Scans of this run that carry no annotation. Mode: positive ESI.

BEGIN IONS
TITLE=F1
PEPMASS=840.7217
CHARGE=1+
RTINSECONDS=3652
146.9804 275
184.0719 999
185.0750 35
236.0271 64
280.2981 35
292.2975 228
293.3008 169
294.3038 38
310.3095 38
635.6497 40
655.5536 69
656.6248 276
657.6294 758
660.6493 24
678.6652 50
775.5403 39
780.6172 101
781.6205 324
END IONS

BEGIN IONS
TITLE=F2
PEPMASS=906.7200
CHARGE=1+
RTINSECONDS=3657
184.0156 999
185.0795 63
283.1746 42
359.3790 28
360.3211 26
577.5716 21
592.6561 28
596.6739 22
605.6811 40
607.6070 23
609.6979 21
620.5605 39
624.4694 21
633.6776 20
646.6420 138
647.5405 39
723.6813 35
765.7654 143
770.7192 29
821.8116 21
824.7733 34
847.1385 29
847.8066 46
888.9828 68
889.8470 35
END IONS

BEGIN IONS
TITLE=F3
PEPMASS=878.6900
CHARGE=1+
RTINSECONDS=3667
184.0164 211
577.6240 85
578.6953 24
579.6506 93
605.5780 73
673.7545 21
695.7353 40
737.6830 48
819.6901 999
820.5815 25
END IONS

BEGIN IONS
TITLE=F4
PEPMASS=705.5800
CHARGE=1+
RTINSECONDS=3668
184.0052 999
184.9943 56
579.3818 127
687.5886 115
END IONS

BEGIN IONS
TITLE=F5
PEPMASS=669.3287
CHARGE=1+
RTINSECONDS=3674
295.2127 113
339.9361 46
650.6578 999
651.6591 799
652.3120 173
END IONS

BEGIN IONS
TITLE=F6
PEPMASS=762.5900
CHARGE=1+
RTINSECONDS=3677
184.0146 999
184.9924 251
186.0241 87
577.5313 117
621.6337 83
762.5959 35
END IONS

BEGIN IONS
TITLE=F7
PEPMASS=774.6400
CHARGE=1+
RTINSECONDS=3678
184.0236 999
185.0145 26
385.2769 40
390.2626 101
589.5889 22
633.6247 100
731.5298 49
756.5674 24
END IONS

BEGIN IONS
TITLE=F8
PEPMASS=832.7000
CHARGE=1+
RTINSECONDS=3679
184.0211 990
184.9925 209
186.0156 42
689.6974 62
690.7186 113
691.7094 999
773.6154 33
814.7379 26
END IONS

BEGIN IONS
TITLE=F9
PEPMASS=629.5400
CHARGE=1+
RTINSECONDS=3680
159.0519 20
161.1222 20
163.0823 27
173.1342 26
175.1006 33
187.1667 21
189.1533 29
201.1556 23
203.2143 30
205.1296 32
215.1498 24
261.2819 20
264.2426 62
267.2047 49
269.2373 22
270.2097 21
271.1794 80
289.1991 68
327.2809 37
339.2340 21
341.2938 999
342.3083 401
343.2945 274
345.2820 256
555.4587 38
573.5955 22
611.5020 69
612.5697 39
END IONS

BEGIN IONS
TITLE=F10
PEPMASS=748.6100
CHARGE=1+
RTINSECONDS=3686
184.0261 999
185.0012 93
186.0308 27
266.3091 22
364.2491 831
385.2603 292
390.3212 50
563.5549 42
605.6047 33
606.6578 25
607.5983 210
705.5863 36
730.5956 139
END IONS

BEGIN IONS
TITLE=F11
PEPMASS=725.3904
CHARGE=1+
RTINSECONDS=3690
254.0581 29
333.3151 104
339.9531 72
351.3016 480
361.2458 238
362.2421 346
364.2410 999
365.2457 879
542.5123 24
584.6525 35
600.6034 22
601.5206 61
627.6233 73
666.5063 661
681.5890 49
682.5762 70
706.7001 51
707.5756 323
708.3811 274
END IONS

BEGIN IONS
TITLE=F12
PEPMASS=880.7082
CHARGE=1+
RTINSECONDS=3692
184.0078 999
579.6713 23
594.5836 37
739.7125 167
793.5074 21
820.6746 64
821.6732 149
END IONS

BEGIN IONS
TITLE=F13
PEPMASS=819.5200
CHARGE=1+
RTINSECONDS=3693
183.9980 833
184.9983 155
185.9945 29
321.9432 117
445.4384 523
463.4565 999
634.6832 63
673.7992 27
678.7155 31
695.7771 64
759.5859 37
760.6331 29
800.7520 72
801.8350 73
802.5164 132
END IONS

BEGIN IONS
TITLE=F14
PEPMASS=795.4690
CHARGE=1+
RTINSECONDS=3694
184.0048 999
184.9935 81
264.2004 94
265.2325 21
339.9531 149
403.3987 421
420.8030 39
421.4216 986
457.2622 44
459.3210 36
523.4684 36
614.6583 158
615.6373 92
632.6658 58
633.6995 23
648.7773 46
653.6066 54
654.5690 262
670.6473 69
671.6580 28
735.5396 163
736.5471 96
777.7814 84
778.4896 211
END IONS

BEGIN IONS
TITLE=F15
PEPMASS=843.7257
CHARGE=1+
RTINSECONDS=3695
184.0016 999
185.0097 23
459.2209 38
505.2183 101
658.5833 27
680.7421 116
681.7224 735
719.7051 56
720.6879 23
784.6389 25
785.6441 24
825.7424 310
END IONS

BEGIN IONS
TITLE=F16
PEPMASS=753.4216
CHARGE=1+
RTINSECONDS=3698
339.9612 153
361.3518 396
362.2488 69
364.2718 62
365.2378 51
379.3695 999
389.4342 20
390.3016 39
392.2820 372
393.2936 324
612.5545 61
697.6055 90
709.5776 33
734.7287 36
735.8289 260
736.4619 292
END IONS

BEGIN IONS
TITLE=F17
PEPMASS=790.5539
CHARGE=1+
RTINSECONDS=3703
184.0125 220
185.0012 30
605.5667 999
606.3105 33
649.5383 117
731.5185 26
END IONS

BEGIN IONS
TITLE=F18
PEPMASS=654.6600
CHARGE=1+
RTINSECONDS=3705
95.0849 43
97.1005 30
266.2821 117
267.2856 138
268.2986 154
269.3010 216
270.3043 47
284.2924 183
285.2959 230
286.2990 84
302.3043 29
303.3062 33
368.3857 45
369.3890 105
370.3917 60
385.3852 22
618.6396 53
635.6469 158
636.6513 999
END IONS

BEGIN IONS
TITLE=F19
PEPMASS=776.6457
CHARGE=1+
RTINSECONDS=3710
184.0187 999
184.9782 69
186.1218 20
385.2915 190
387.2744 64
390.2931 161
391.4299 20
392.2903 575
577.6520 52
591.5776 282
635.5993 94
733.6600 24
758.6304 118
END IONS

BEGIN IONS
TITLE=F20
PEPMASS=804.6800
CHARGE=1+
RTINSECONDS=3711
183.9945 999
184.9838 52
420.3345 41
605.5822 432
619.5839 61
663.6673 185
745.5074 83
786.7354 27
END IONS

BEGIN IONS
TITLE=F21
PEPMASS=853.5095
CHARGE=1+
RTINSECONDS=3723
95.0849 46
97.1006 50
109.1003 47
111.1158 40
123.1161 24
146.9805 157
164.0074 36
184.0720 999
185.0757 42
479.4781 529
647.6279 69
648.6377 31
669.6112 43
670.6298 32
689.6416 25
711.6204 23
793.6037 85
794.6009 52
END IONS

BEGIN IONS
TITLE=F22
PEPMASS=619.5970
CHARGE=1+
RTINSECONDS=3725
135.0480 52
137.0175 33
149.0778 51
151.1076 50
163.0809 32
165.0786 34
177.1559 29
179.1136 28
191.1422 43
205.1536 41
219.1596 51
233.1770 51
247.1720 46
261.2020 41
263.2189 31
265.2547 37
275.2978 44
279.2385 29
281.2232 47
289.3041 36
297.2224 65
303.3021 33
307.3016 40
345.3203 442
363.3290 999
373.3609 104
391.3950 165
601.5681 88
END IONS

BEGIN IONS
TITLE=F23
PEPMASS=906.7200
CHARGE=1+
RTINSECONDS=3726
183.9956 999
184.8993 28
578.1405 22
579.6841 21
594.5708 93
604.6368 22
605.6447 72
607.6494 43
646.6064 39
765.6428 59
770.5676 96
782.5710 25
846.6827 41
847.7169 105
888.5503 39
889.8529 41
END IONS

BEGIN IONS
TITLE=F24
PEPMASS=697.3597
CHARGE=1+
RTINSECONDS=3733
305.3018 97
311.2438 71
323.2865 791
339.9687 207
551.4696 21
573.5457 126
599.6121 91
641.5009 65
661.7244 39
678.7287 604
679.6992 999
680.3428 649
681.0496 27
END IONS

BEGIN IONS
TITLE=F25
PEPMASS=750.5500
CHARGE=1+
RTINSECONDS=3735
91.0535 27
93.0694 27
95.0849 32
105.0692 27
107.0849 27
119.0849 31
121.1003 27
131.0844 29
133.1001 29
184.0719 999
185.0756 219
186.0764 102
266.2823 47
359.2543 22
361.2701 66
364.2574 70
387.2858 276
390.2734 41
END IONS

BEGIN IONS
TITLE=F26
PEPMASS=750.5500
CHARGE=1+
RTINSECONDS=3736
184.0103 92
185.0111 32
359.2413 71
361.2434 143
364.2311 999
365.2005 59
366.2196 31
386.2735 35
387.2628 415
390.2552 586
392.2714 253
577.6396 24
609.5436 160
626.6328 37
707.5309 37
732.5703 292
733.6820 22
END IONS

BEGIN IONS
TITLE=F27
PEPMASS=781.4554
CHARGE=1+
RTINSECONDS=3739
183.9729 68
339.9150 130
389.3481 435
392.3224 60
393.2776 43
407.3635 999
420.2597 43
421.2937 32
627.6156 33
640.6544 62
656.6531 55
657.6543 40
721.4759 117
722.4972 102
762.8605 32
764.2753 354
END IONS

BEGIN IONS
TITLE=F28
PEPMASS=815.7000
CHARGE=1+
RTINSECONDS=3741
184.0264 999
185.0557 20
392.2734 122
393.2811 93
420.2970 20
423.3867 44
424.3589 45
476.3973 113
477.3909 132
630.6012 107
653.7108 37
674.6755 21
797.7384 273
798.7162 26
END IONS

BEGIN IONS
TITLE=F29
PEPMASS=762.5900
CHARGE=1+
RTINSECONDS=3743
184.0175 999
185.0022 261
186.0031 101
378.3367 21
577.5424 122
621.6378 93
END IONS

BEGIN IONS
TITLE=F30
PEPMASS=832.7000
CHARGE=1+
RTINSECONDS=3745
184.0133 999
184.9869 195
186.0148 33
691.6824 138
706.5930 26
773.6640 33
814.8195 22
END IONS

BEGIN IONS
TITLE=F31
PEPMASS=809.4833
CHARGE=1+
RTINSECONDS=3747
184.0386 32
339.9886 99
417.4560 419
435.4512 999
749.6039 39
792.4476 167
END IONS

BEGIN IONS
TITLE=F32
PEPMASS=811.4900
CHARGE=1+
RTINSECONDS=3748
184.0127 474
185.0503 46
339.9493 138
341.0281 54
341.9724 112
417.4329 437
418.4384 312
419.4355 411
435.4344 999
436.4597 834
437.4656 936
537.6324 71
538.6257 30
551.5366 43
626.5604 49
627.5659 73
628.5603 40
630.6514 306
631.6461 207
632.7589 39
648.6670 161
649.6921 100
670.6982 23
751.5544 392
752.5823 250
792.8860 78
793.6824 220
794.4835 439
END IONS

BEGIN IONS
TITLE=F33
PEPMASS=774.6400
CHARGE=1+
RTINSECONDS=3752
184.0302 999
185.0026 39
385.2187 53
390.2850 187
589.6127 33
633.6068 165
731.5236 138
732.5278 30
756.6129 32
END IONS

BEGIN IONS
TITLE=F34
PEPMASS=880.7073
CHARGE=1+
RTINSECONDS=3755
184.0242 999
286.9935 33
579.6383 83
594.6623 33
607.6404 55
621.5111 49
697.7930 31
739.7840 61
793.5992 37
820.7640 30
821.6802 164
863.6667 56
END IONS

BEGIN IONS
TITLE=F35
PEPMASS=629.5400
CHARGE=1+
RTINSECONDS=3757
144.9985 25
159.1039 24
163.0503 32
173.1173 25
175.0765 29
177.0850 22
189.0975 23
201.1263 30
203.1390 40
264.2563 21
267.1999 55
269.3183 24
270.2412 27
271.1772 106
289.1974 83
327.2491 36
341.2983 999
342.2896 386
343.2726 233
345.2657 234
346.2993 21
555.5470 43
573.5682 29
611.7049 44
612.6110 21
END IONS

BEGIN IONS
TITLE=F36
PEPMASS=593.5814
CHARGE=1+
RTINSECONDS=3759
113.1432 111
127.0596 117
137.0988 42
139.1376 28
141.0854 203
151.1111 28
155.0879 185
169.1076 190
179.1702 30
183.1857 290
197.1795 304
211.1586 286
221.1159 26
225.1965 189
239.2148 235
257.1787 58
281.2485 589
297.2500 350
309.3783 134
310.2794 46
311.3206 33
319.2823 508
327.3444 37
337.3044 999
537.5591 27
575.5287 198
576.5609 52
585.1215 480
END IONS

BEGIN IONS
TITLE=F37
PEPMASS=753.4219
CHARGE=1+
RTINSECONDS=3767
339.9386 119
361.3048 484
362.2913 295
364.2227 218
365.2305 147
379.3620 667
389.3386 58
390.2786 103
391.4254 51
392.2642 999
393.2668 960
612.5572 225
629.6874 22
694.5626 23
697.5079 20
709.5523 28
710.6488 60
734.7437 44
735.5812 361
736.4164 243
END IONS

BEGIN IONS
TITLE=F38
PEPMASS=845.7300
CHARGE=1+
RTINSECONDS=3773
184.0042 999
184.9659 150
185.9728 45
459.2487 40
505.2213 28
507.3406 38
563.6812 25
585.5919 35
660.6167 215
683.8179 25
704.6981 182
705.5981 22
719.6895 27
731.5703 40
786.6578 41
787.6079 29
826.9363 60
827.7767 220
828.7226 40
END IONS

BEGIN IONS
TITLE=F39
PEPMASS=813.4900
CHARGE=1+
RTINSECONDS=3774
184.0064 910
184.9040 41
208.0001 94
341.7889 35
417.4616 26
418.4419 48
419.4980 77
435.4772 46
436.4673 105
437.4418 174
438.4191 35
439.5105 29
474.3700 69
475.3596 63
605.5797 53
606.6215 46
627.5887 119
628.5692 999
632.6921 37
650.6962 41
714.6191 52
725.5242 60
726.6324 59
753.5787 117
754.6055 54
794.8588 34
795.7131 231
796.5978 69
END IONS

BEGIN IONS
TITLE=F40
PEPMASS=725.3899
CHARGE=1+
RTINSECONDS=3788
333.3962 111
339.9748 76
351.3250 442
361.2551 226
362.2700 276
364.2360 999
365.2583 913
584.6318 22
601.5421 62
627.5542 73
666.5276 605
667.1868 30
681.5164 45
682.5541 86
706.8693 159
707.7269 494
708.5321 208
END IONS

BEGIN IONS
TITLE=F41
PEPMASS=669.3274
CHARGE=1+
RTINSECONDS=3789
277.2870 40
283.2652 36
295.2216 418
311.2574 32
339.9478 113
544.5673 44
545.4571 49
613.3552 24
650.6891 999
651.6618 633
652.3087 495
END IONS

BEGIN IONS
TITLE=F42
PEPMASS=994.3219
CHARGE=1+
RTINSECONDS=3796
206.9604 209
221.0233 571
248.9859 37
265.0587 36
281.0163 384
295.0322 746
299.0608 23
369.0695 999
443.1139 95
517.1660 21
739.1541 28
909.6113 41
977.2008 176
END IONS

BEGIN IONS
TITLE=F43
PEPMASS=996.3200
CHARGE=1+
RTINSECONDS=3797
206.9768 250
207.9757 52
209.0182 79
221.0532 666
222.0648 243
223.0004 203
248.9907 53
250.0244 39
281.0065 377
282.0579 147
283.1096 180
295.0807 838
296.0562 363
297.0924 312
298.7076 40
356.2585 38
369.0863 999
370.0926 412
371.1021 532
443.2012 78
444.2687 68
519.0395 41
591.3345 35
593.3394 38
667.2168 53
741.3103 32
977.9762 104
979.1931 360
END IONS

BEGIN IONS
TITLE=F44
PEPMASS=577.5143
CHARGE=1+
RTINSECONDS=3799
121.0562 32
123.0259 49
135.0222 90
137.0553 63
149.0795 70
151.0590 63
163.0965 44
165.1573 54
177.1857 26
191.0798 22
219.1642 37
221.1604 52
237.1681 96
239.1842 515
247.1871 221
251.2134 32
265.2145 999
267.2701 49
293.3134 23
297.3351 22
303.3209 35
313.2532 58
321.2383 286
341.2862 28
503.4996 188
521.4908 58
559.4867 85
568.9235 49
END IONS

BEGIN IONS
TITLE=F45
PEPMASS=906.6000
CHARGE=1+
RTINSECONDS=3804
183.9941 999
185.0219 50
286.9919 39
521.6026 26
550.7106 26
551.5756 34
592.6420 51
594.5702 105
605.6927 240
606.4870 61
607.5820 118
622.2852 27
624.5801 46
627.5961 25
633.6123 101
634.6237 38
646.5999 224
650.1388 45
723.7037 98
761.6888 31
770.6950 118
789.6774 36
819.5674 38
821.6791 77
846.5935 36
847.7509 198
888.4743 65
889.8083 184
END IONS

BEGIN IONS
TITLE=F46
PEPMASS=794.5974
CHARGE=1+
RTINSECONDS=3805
184.0314 999
184.9285 46
264.2239 40
495.4907 31
509.5540 22
521.4765 68
522.5229 29
523.5310 176
526.3772 28
535.6076 33
537.6355 25
549.6248 52
551.6388 24
614.7557 71
632.7331 24
647.7301 29
648.7771 30
652.7748 22
653.6079 872
669.6433 23
670.6916 50
735.5919 224
738.6330 32
776.7704 37
777.6843 27
END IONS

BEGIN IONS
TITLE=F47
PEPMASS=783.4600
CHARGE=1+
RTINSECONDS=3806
146.9805 334
184.0720 999
185.0756 90
577.5139 56
578.5171 73
599.4953 81
600.5002 118
END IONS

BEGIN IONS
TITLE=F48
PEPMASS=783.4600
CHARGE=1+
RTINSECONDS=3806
184.0193 344
184.9518 38
390.4076 23
391.4382 31
407.4255 93
408.4579 52
409.4349 91
599.5319 168
600.5484 129
602.7312 23
642.6182 41
723.5333 999
724.5445 774
765.7487 24
766.5593 57
END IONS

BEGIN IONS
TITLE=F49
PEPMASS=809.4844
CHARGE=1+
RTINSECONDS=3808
183.9784 144
339.9373 118
417.4106 397
435.4128 999
625.5672 37
628.6769 22
629.6733 23
684.7931 40
685.7696 22
749.4996 229
750.5282 133
791.8224 43
792.4589 173
END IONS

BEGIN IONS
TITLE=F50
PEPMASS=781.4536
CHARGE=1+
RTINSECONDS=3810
183.9941 56
339.9626 125
389.3912 389
390.2539 27
392.3112 56
393.2960 48
407.4083 999
420.3843 30
421.3757 26
509.5403 45
510.4645 35
627.6909 29
640.5961 61
656.7206 48
657.7295 29
721.5257 128
722.5671 105
762.8980 22
763.8318 71
764.4875 270
END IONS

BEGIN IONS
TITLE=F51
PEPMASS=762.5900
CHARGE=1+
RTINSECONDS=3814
183.9986 999
184.9858 258
185.9962 97
378.2464 34
577.5326 276
621.5922 53
END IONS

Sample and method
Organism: Homo sapiens
Instrument: LTQ Orbitrap Velos
Preparation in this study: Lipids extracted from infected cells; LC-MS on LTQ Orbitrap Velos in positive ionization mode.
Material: cells
Method: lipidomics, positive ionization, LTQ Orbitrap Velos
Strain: 2B4
Treatment: icSARS-CoV delta ORF6 mutant infection
Time: 60 h post-infection
Dose: MOI 5
Title: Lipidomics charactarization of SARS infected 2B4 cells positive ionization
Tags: proteomics
